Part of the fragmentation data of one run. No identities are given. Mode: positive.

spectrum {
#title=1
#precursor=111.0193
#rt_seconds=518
#	Ion m/z	abundance
1	82.9977	999
2	111.0226	880
}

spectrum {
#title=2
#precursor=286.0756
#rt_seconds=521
#	Ion m/z	abundance
1	90.9761	233
2	215.8909	211
3	228.1208	999
4	229.1268	233
5	230.8565	282
6	240.2288	86
7	243.1184	273
8	244.8681	251
9	251.2051	310
10	268.2627	260
11	269.2296	83
12	282.8213	55
13	286.0756	184
}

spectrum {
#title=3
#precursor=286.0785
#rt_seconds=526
#	Ion m/z	abundance
1	82.9445	170
2	85.0997	235
3	144.0893	181
4	199.8960	127
5	205.9794	147
6	215.8911	104
7	219.9903	129
8	228.1223	999
9	229.1188	164
10	230.1187	130
11	230.8780	171
12	233.9091	89
13	243.8846	58
14	251.2762	134
15	284.0874	112
16	284.2981	142
}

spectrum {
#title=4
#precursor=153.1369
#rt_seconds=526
#	Ion m/z	abundance
1	110.0660	230
2	153.1403	999
}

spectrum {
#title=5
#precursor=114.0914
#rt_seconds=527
#	Ion m/z	abundance
1	114.0931	999
2	114.2006	130
}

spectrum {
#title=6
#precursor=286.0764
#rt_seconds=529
#	Ion m/z	abundance
1	116.9714	214
2	131.9604	286
3	203.1290	43
4	225.2229	228
5	227.1046	219
6	228.1204	999
7	229.1208	176
8	230.1246	329
9	230.8607	375
10	240.2296	393
11	266.2182	188
12	284.2924	240
}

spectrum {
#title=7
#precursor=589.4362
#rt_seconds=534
#	Ion m/z	abundance
1	99.0801	65
2	101.0982	78
3	115.0779	78
4	115.1125	494
5	117.0920	999
6	173.1527	513
7	174.1567	70
8	175.1319	814
9	175.1620	42
10	185.0465	43
11	191.1308	51
12	204.1562	51
13	231.1934	77
14	233.1744	522
15	234.1815	50
16	291.1806	45
17	291.2175	172
18	350.2515	65
19	407.2951	88
20	587.5464	134
}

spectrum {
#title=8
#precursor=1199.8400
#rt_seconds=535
#	Ion m/z	abundance
1	184.1311	153
2	203.1297	184
3	228.1163	673
4	361.2735	561
5	407.8950	591
6	563.3677	510
7	611.4269	999
8	611.9269	530
9	635.3807	469
10	688.4844	418
11	775.6689	306
12	817.6032	520
13	823.9179	398
14	866.2765	316
15	914.6592	173
16	965.3335	408
17	997.9066	235
18	1031.0216	377
19	1042.4556	388
20	1112.4574	112
21	1115.2504	663
22	1151.3732	816
23	1152.9476	224
24	1184.7330	602
25	1192.6102	184
26	1195.9031	816
27	1197.8947	377
28	1198.3175	163
}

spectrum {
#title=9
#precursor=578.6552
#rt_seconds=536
#	Ion m/z	abundance
1	101.0681	105
2	136.0861	33
3	175.0630	22
4	205.1901	44
5	212.1621	52
6	242.1254	26
7	254.9999	44
8	263.1877	24
9	282.2735	66
10	298.3499	19
11	301.9339	25
12	324.2876	19
13	325.2323	22
14	326.3785	32
15	327.3846	35
16	328.3761	19
17	352.8615	29
18	361.1607	34
19	371.0453	30
20	395.2244	22
21	422.8722	27
22	510.7906	22
23	537.5169	35
24	537.5646	37
25	553.9669	21
26	575.3328	29
27	576.4146	19
28	578.6561	999
}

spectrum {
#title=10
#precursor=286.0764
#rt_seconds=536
#	Ion m/z	abundance
1	215.8847	153
2	228.1230	999
3	240.0632	121
4	243.8866	139
5	244.8766	181
6	246.0368	142
7	246.8777	79
8	267.8564	42
9	284.1803	184
}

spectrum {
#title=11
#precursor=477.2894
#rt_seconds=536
#	Ion m/z	abundance
1	98.9831	999
2	113.1343	488
3	123.0062	423
4	138.0132	395
5	148.9353	344
6	150.9398	465
7	215.9546	274
8	223.1151	511
9	273.1382	437
10	274.1434	376
11	308.1087	307
12	309.1042	325
13	349.2388	251
14	363.1668	181
15	365.1638	163
16	372.1716	84
17	387.0201	84
18	395.0720	265
19	421.2191	414
20	432.8044	84
21	457.3916	172
22	474.3418	228
23	475.2588	283
24	475.3905	990
25	477.2891	265
}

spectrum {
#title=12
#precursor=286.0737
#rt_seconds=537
#	Ion m/z	abundance
1	168.0115	47
2	187.1570	179
3	200.0412	195
4	225.2180	57
5	228.1168	999
6	245.8826	78
7	249.1930	202
8	284.1273	223
}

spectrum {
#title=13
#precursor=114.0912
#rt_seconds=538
#	Ion m/z	abundance
1	113.0766	136
2	114.0921	999
3	114.1248	121
}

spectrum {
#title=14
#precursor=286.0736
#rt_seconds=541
#	Ion m/z	abundance
1	180.2161	44
2	202.8479	189
3	215.8875	254
4	228.1168	999
5	228.1885	102
6	229.1231	237
7	230.8786	249
8	232.8613	269
9	245.8760	237
10	263.8922	172
11	284.3375	215
}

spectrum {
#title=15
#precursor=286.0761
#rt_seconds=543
#	Ion m/z	abundance
1	80.9476	115
2	82.9472	134
3	141.9821	128
4	158.9849	119
5	192.8695	48
6	217.8826	136
7	225.1530	136
8	228.1210	999
9	230.8650	151
10	244.8976	111
11	249.8886	121
12	269.1509	134
13	284.2849	132
14	286.0782	117
}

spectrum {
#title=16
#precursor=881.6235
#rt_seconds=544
#	Ion m/z	abundance
1	107.9702	27
2	173.1563	22
3	228.1176	41
4	233.1709	28
5	315.1849	24
6	342.1050	22
7	370.9993	23
8	388.2351	24
9	417.0876	23
10	489.7148	22
11	495.0414	34
12	566.7363	20
13	582.4491	33
14	602.4004	24
15	639.9360	30
16	640.4643	20
17	663.4339	21
18	669.8946	28
19	769.9548	23
20	796.5492	34
21	797.5361	25
22	797.7595	21
23	844.0317	20
24	844.3127	28
25	845.4113	22
26	878.6732	25
27	880.0920	31
28	881.6284	999
}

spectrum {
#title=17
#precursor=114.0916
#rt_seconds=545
#	Ion m/z	abundance
1	113.0733	68
2	114.0364	999
3	114.0922	695
4	114.2580	68
5	114.4689	92
}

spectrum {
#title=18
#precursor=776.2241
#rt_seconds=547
#	Ion m/z	abundance
1	207.0370	172
2	223.0601	203
3	226.0027	113
4	266.9974	281
5	281.0500	468
6	285.0077	214
7	297.0838	226
8	299.0665	383
9	341.0151	448
10	355.0710	932
11	356.0770	376
12	357.0659	143
13	359.0285	321
14	371.1030	999
15	372.1013	662
16	373.0927	167
17	389.1114	309
18	429.0890	334
19	431.0924	174
20	445.1204	609
21	446.1176	226
22	447.1251	167
23	505.1037	118
24	519.1434	237
25	537.1544	130
26	743.1920	130
27	773.6197	112
28	776.2346	373
}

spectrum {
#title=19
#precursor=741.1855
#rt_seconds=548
#	Ion m/z	abundance
1	103.0794	350
2	117.0933	444
3	225.1085	381
4	239.0914	645
5	239.9922	279
6	248.0595	350
7	252.0107	354
8	265.0213	326
9	281.0547	999
10	282.0391	287
11	292.2582	315
12	299.0623	421
13	300.0598	519
14	301.0570	244
15	326.9697	488
16	335.3253	397
17	341.0228	350
18	344.9754	366
19	355.0772	240
20	359.0258	252
21	374.3027	311
22	446.1411	275
23	503.1061	924
24	535.3544	389
25	554.8357	299
26	568.3552	389
27	579.3777	248
28	738.4797	228
}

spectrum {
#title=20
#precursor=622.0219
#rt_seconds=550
#	Ion m/z	abundance
1	87.0490	323
2	148.0503	580
3	173.1529	837
4	175.1382	390
5	191.1336	409
6	213.2018	666
7	226.9985	580
8	228.1242	609
9	229.1197	323
10	231.9546	552
11	267.9370	533
12	279.3219	942
13	284.8233	438
14	285.9471	238
15	290.9439	466
16	331.9548	552
17	370.7519	285
18	457.3843	571
19	478.0034	609
20	479.9176	428
21	547.4835	999
22	558.0067	542
23	577.4142	799
24	582.4304	590
25	584.0051	809
26	584.0316	761
27	619.4316	456
28	619.4874	504
}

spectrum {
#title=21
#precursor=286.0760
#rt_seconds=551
#	Ion m/z	abundance
1	140.0994	151
2	176.8539	119
3	215.8936	97
4	218.8856	84
5	220.8612	84
6	220.8808	157
7	228.1208	999
8	228.1772	96
9	229.1184	93
10	233.9021	103
11	240.2269	64
12	243.8846	254
13	244.8807	78
14	247.0663	88
15	261.9027	100
16	262.8945	124
17	267.1658	85
18	284.2951	188
}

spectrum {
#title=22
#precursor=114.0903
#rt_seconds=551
#	Ion m/z	abundance
1	96.0861	148
2	114.0935	999
}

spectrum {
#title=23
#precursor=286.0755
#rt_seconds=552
#	Ion m/z	abundance
1	210.1106	100
2	215.8912	177
3	227.9370	101
4	228.1201	999
5	229.1282	111
6	231.2177	131
7	233.9022	114
8	237.0140	84
9	240.2428	89
10	240.8821	85
11	243.8611	87
12	256.1099	74
13	263.8983	112
14	284.2962	177
}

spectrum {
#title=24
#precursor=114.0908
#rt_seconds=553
#	Ion m/z	abundance
1	114.0914	999
2	114.1258	170
}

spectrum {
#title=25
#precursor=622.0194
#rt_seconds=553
#	Ion m/z	abundance
1	125.0974	562
2	176.1192	713
3	205.1412	420
4	212.9185	311
5	228.1291	680
6	249.9093	537
7	251.9216	806
8	288.9931	629
9	295.1526	680
10	311.9544	378
11	353.9568	327
12	371.9643	613
13	386.9756	537
14	393.9708	915
15	417.2151	579
16	419.1417	428
17	424.9001	411
18	453.1621	554
19	455.9850	453
20	483.6985	579
21	499.4154	369
22	540.0075	999
23	559.5171	353
24	563.5903	319
25	579.9388	420
26	607.6249	395
27	619.4489	814
28	620.0159	672
}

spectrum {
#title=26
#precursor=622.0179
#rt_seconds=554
#	Ion m/z	abundance
1	184.0724	709
2	185.1123	218
3	228.1124	409
4	234.0091	322
5	250.9371	464
6	254.9254	458
7	269.9363	218
8	281.3063	458
9	301.1222	207
10	314.8503	355
11	329.9477	327
12	331.9467	267
13	338.3435	453
14	373.9692	256
15	385.1572	377
16	393.9630	267
17	413.9697	469
18	415.9661	338
19	433.2880	442
20	535.3565	513
21	540.0042	333
22	558.0078	240
23	560.0094	300
24	603.4088	246
25	617.4738	213
26	619.0620	420
27	619.4091	999
28	619.4701	546
}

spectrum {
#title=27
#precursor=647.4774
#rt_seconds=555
#	Ion m/z	abundance
1	115.0767	245
2	115.1101	689
3	117.0916	833
4	118.0929	80
5	157.1404	85
6	166.1291	88
7	173.1559	657
8	175.1323	999
9	176.1366	106
10	228.1258	101
11	231.1957	107
12	233.1782	376
13	234.1768	85
14	291.2166	128
15	293.2266	78
16	309.2274	64
17	339.0395	62
18	348.2415	69
19	348.2916	75
20	349.2578	124
21	349.2836	81
22	366.2437	78
23	407.2917	154
24	421.2900	64
25	439.9391	64
26	465.3644	125
27	523.3773	71
28	541.4049	69
}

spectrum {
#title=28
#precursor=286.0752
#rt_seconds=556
#	Ion m/z	abundance
1	100.9584	130
2	126.9702	90
3	161.1002	78
4	192.1988	114
5	192.8773	78
6	207.1428	169
7	209.0976	71
8	215.8848	79
9	216.0934	75
10	217.8911	193
11	226.0091	71
12	228.1207	999
13	228.9936	101
14	230.8700	81
15	239.0556	105
16	240.2375	105
17	245.8820	91
18	269.1672	123
19	284.1717	102
20	284.2466	55
21	286.0773	94
}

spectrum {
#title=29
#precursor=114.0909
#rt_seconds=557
#	Ion m/z	abundance
1	106.5378	29
2	114.0916	999
}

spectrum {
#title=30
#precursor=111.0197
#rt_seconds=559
#	Ion m/z	abundance
1	85.0409	688
2	90.0393	170
3	98.0088	999
}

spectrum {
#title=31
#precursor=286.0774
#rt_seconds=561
#	Ion m/z	abundance
1	131.0879	43
2	156.0354	182
3	196.9749	96
4	215.8801	208
5	227.1227	128
6	228.1228	999
7	228.9743	52
8	229.1215	146
9	230.8632	171
10	240.2302	128
11	243.8663	141
12	243.8877	219
13	261.8872	315
14	281.8965	112
}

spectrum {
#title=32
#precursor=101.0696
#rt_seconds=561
#	Ion m/z	abundance
1	100.5103	240
2	101.0726	999
}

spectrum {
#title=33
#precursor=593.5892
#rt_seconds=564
#	Ion m/z	abundance
1	147.0527	64
2	183.0755	62
3	228.1199	163
4	229.1231	88
5	231.1994	91
6	237.1068	69
7	282.2823	49
8	283.2781	59
9	298.0350	53
10	309.3258	106
11	310.3106	917
12	311.3118	330
13	312.3188	66
14	314.3772	65
15	327.3382	287
16	327.4070	153
17	328.3473	113
18	329.3374	93
19	333.1674	82
20	353.9684	61
21	427.2093	48
22	515.0217	61
23	550.9844	59
24	560.0025	56
25	577.4008	65
26	590.3528	48
27	591.9371	63
28	593.5902	999
}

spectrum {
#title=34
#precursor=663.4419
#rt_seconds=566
#	Ion m/z	abundance
1	117.0934	103
2	228.1145	128
3	230.1227	148
4	310.3255	137
5	320.0082	85
6	327.0734	500
7	344.0740	112
8	345.1251	117
9	363.1733	87
10	383.1347	489
11	419.2350	93
12	439.2045	763
13	440.2086	312
14	441.2100	170
15	469.3314	167
16	480.2278	147
17	495.2644	950
18	495.3417	113
19	496.2721	419
20	497.2662	173
21	522.3304	120
22	526.6039	108
23	551.3271	999
24	552.3367	330
25	607.3888	415
26	608.3871	123
27	609.3860	107
28	661.4753	122
}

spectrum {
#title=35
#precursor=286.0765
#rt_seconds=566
#	Ion m/z	abundance
1	124.0847	93
2	126.9463	176
3	205.1626	159
4	216.8927	107
5	217.8781	133
6	228.1183	999
7	229.1186	164
8	230.8560	173
9	233.9050	128
10	234.8915	183
11	235.8953	218
12	243.8834	306
13	245.0870	78
14	247.2587	133
15	261.8925	551
16	284.2967	104
17	286.0724	176
}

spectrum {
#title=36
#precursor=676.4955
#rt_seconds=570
#	Ion m/z	abundance
1	97.0782	129
2	115.1125	675
3	117.0931	825
4	118.0943	96
5	173.1530	999
6	174.1296	79
7	175.1341	765
8	176.1339	138
9	209.0521	83
10	231.1972	205
11	233.1755	398
12	233.1979	208
13	247.1931	94
14	277.9130	113
15	292.2092	118
16	331.2592	96
17	333.2624	111
18	335.2245	107
19	349.2576	212
20	389.7775	94
21	408.3013	90
22	465.3528	135
23	469.9036	85
24	508.0959	90
25	523.3953	83
26	559.1273	79
27	592.9794	88
28	615.9684	160
}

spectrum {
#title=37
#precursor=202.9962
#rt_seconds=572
#	Ion m/z	abundance
1	87.0555	441
2	114.9540	540
3	143.9690	356
4	156.9866	347
5	160.9396	414
6	161.9716	999
7	162.9461	382
8	164.8020	99
9	186.1165	373
}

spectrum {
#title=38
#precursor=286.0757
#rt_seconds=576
#	Ion m/z	abundance
1	80.9511	104
2	115.9640	129
3	126.9917	62
4	192.8705	44
5	215.8882	110
6	228.0809	131
7	228.1207	999
8	229.8924	124
9	236.9626	106
10	240.2297	55
11	243.8730	46
12	243.8956	111
13	244.1313	97
14	245.8679	71
15	257.9254	115
16	261.8943	117
17	263.8903	92
}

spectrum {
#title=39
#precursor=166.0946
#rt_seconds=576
#	Ion m/z	abundance
1	112.0521	142
2	123.0945	195
3	148.0879	190
4	149.0290	137
5	166.0977	999
}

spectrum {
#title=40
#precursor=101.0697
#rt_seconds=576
#	Ion m/z	abundance
1	98.5629	43
2	101.0716	999
}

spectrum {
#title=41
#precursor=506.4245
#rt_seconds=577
#	Ion m/z	abundance
1	82.9902	999
2	85.1039	335
3	99.1145	463
4	113.1302	295
5	114.1395	288
6	149.0292	342
7	183.2145	409
8	184.2116	349
9	188.9948	235
10	191.9915	245
11	254.2542	261
12	262.0726	386
13	265.1928	278
14	314.0650	261
15	353.1581	275
16	353.9864	245
17	447.4006	593
18	449.3999	248
19	449.8573	265
20	465.9716	248
21	466.9819	288
22	467.1843	319
23	468.1887	355
24	469.1946	282
25	470.1661	349
26	470.1931	473
27	471.1911	302
28	504.1238	221
}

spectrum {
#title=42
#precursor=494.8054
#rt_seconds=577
#	Ion m/z	abundance
1	99.1179	377
2	183.8215	344
3	208.8778	356
4	219.0008	413
5	219.1606	356
6	223.1208	229
7	228.1225	287
8	232.0503	299
9	241.0064	332
10	265.1879	524
11	270.2011	221
12	273.1784	311
13	274.8028	676
14	278.9633	385
15	287.0862	270
16	289.7809	332
17	290.7950	229
18	294.9744	287
19	298.0377	369
20	318.7877	323
21	328.9852	311
22	336.7989	242
23	415.1516	356
24	421.2104	262
25	426.7925	311
26	471.7978	733
27	472.7782	299
28	489.8068	999
}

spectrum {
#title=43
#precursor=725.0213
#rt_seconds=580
#	Ion m/z	abundance
1	115.1100	255
2	131.1029	58
3	173.1521	597
4	175.1306	79
5	189.1578	58
6	214.1569	98
7	231.1903	262
8	272.1888	129
9	292.2979	58
10	311.2103	96
11	330.2456	74
12	347.2820	125
13	369.2587	79
14	371.2397	83
15	429.2826	76
16	571.3950	74
17	654.5297	60
18	659.4614	74
19	717.4972	72
20	718.0361	69
21	722.5511	158
22	723.0654	132
23	725.0242	999
}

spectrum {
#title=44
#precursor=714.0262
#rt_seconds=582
#	Ion m/z	abundance
1	81.0388	70
2	99.0832	68
3	115.1114	731
4	116.1145	84
5	117.0913	192
6	118.0948	79
7	173.1523	999
8	173.1785	90
9	175.1384	78
10	185.1285	67
11	214.1567	309
12	231.1958	426
13	243.1755	74
14	244.1853	103
15	250.2004	127
16	272.1963	177
17	289.2397	111
18	299.7384	87
19	330.2325	145
20	330.7374	70
21	371.2342	73
22	423.3177	67
23	429.2829	137
24	463.3549	76
25	484.3926	70
26	485.3401	85
27	678.4847	73
28	679.4528	70
}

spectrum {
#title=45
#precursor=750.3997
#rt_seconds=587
#	Ion m/z	abundance
1	173.1530	64
2	200.1402	81
3	224.0630	52
4	228.0673	56
5	241.0225	64
6	253.0658	74
7	299.0258	51
8	309.3392	49
9	311.2712	61
10	365.2345	55
11	379.9603	48
12	408.1908	58
13	447.1467	54
14	503.3438	71
15	505.1884	62
16	585.3181	50
17	644.0270	49
18	653.3164	71
19	677.3245	53
20	693.3650	187
21	694.3402	82
22	707.1768	80
23	708.9532	80
24	709.3813	999
25	710.3802	810
26	711.3779	548
27	712.3889	55
28	750.4045	244
}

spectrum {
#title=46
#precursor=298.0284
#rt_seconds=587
#	Ion m/z	abundance
1	130.1621	80
2	187.9882	246
3	188.1311	382
4	204.0503	217
5	205.9935	377
6	211.9743	69
7	216.0325	440
8	219.9753	525
9	229.1255	417
10	232.0453	286
11	245.0425	354
12	251.8430	291
13	256.9595	365
14	260.0431	999
15	264.0455	240
16	264.0815	400
17	278.0284	405
18	280.0640	280
19	280.2169	491
20	282.0664	742
}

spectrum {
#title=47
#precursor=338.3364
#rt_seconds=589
#	Ion m/z	abundance
1	95.0881	629
2	139.1142	496
3	170.0926	629
4	174.1992	178
5	209.1871	429
6	224.0654	400
7	230.0351	562
8	232.0515	444
9	243.0078	155
10	247.2377	688
11	252.2386	481
12	256.2648	629
13	258.0348	503
14	280.0728	444
15	281.0840	599
16	298.0364	999
17	301.1768	266
18	303.0919	762
19	317.1787	133
20	318.8790	377
21	321.3056	962
22	324.2474	518
}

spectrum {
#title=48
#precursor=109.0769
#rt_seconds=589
#	Ion m/z	abundance
1	98.5117	325
2	109.0772	999
}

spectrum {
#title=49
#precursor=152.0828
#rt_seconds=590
#	Ion m/z	abundance
1	151.0891	403
2	151.1207	366
3	151.9414	164
4	152.0762	999
5	152.0943	859
}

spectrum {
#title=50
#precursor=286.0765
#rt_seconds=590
#	Ion m/z	abundance
1	82.9463	124
2	192.8783	143
3	202.8625	209
4	209.0405	134
5	215.8941	211
6	228.0149	59
7	228.1206	999
8	230.8717	131
9	233.8824	199
10	235.9220	127
11	243.8931	117
12	244.8718	63
13	245.8714	141
14	251.9118	145
15	261.8989	174
16	269.1435	174
17	280.8991	66
}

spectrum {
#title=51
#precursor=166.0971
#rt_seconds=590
#	Ion m/z	abundance
1	107.0640	320
2	123.0884	239
3	125.0812	154
4	166.0999	999
}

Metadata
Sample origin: Homo sapiens
Instrument: maXis
Preparation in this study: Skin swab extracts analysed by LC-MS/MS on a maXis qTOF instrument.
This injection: material: skin swab extract
Dataset: skin swabs
